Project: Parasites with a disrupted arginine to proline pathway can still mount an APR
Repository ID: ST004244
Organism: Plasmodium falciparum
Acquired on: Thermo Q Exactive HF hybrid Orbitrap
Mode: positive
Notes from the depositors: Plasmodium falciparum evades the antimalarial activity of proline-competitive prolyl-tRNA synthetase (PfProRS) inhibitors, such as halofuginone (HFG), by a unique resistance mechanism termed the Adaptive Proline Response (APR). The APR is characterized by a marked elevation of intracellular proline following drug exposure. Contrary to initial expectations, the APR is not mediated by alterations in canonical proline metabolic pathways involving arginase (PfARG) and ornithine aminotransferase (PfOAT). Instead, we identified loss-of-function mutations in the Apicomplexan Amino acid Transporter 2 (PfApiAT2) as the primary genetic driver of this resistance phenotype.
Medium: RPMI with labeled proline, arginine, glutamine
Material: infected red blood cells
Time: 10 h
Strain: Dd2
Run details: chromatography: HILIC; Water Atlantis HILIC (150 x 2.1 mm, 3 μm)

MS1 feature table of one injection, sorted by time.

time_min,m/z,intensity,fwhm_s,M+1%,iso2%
6.23,195.088,5.9e5,57,-,-
6.24,146.980,1.2e6,2,-,-
6.25,144.982,2.7e6,1,-,-
6.27,144.982,3.2e6,3,4,47
6.27,172.133,5.5e5,4,-,-
6.27,299.305,5.4e5,4,19,-
6.27,369.383,4.7e5,3,26,-
6.28,362.304,6.0e5,11,-,-
6.28,197.173,4.7e5,2,-,-
6.28,124.087,2.0e6,3,-,-
6.28,163.133,1.0e6,10,-,-
6.29,170.081,5.1e5,2,-,-
6.30,197.173,4.9e5,3,-,-
6.31,100.075,3.5e6,1,-,-
6.31,170.081,6.4e5,1,-,-
6.31,127.073,3.0e6,3,3,-
6.31,158.027,2.2e6,4,6,-
6.31,216.085,1.2e6,8,-,-
6.31,141.000,7.3e5,10,-,-
6.32,235.180,1.5e6,7,-,-
6.33,127.073,3.5e6,4,-,-
6.33,130.159,2.3e6,1,-,-
6.33,74.096,1.1e6,10,-,-
6.33,125.986,1.0e6,1,-,-
6.33,184.986,8.2e5,1,-,-
6.33,118.086,7.6e5,4,-,-
6.33,172.133,7.3e5,9,-,-
6.33,170.081,6.7e5,3,-,-
6.33,348.252,5.4e5,10,23,-
6.33,146.165,5.3e5,3,-,-
6.33,167.013,4.5e5,1,-,-
6.34,216.085,1.1e6,1,-,-
6.34,100.076,3.4e6,3,-,-
6.35,130.159,1.9e6,6,-,-
6.36,502.292,5.6e5,3,26,6
6.37,196.169,3.6e6,34,13,-
6.37,170.081,6.0e5,4,-,-
6.37,158.027,1.6e6,2,-,-
6.37,118.065,6.1e5,2,-,-
6.37,236.114,6.0e5,18,11,-
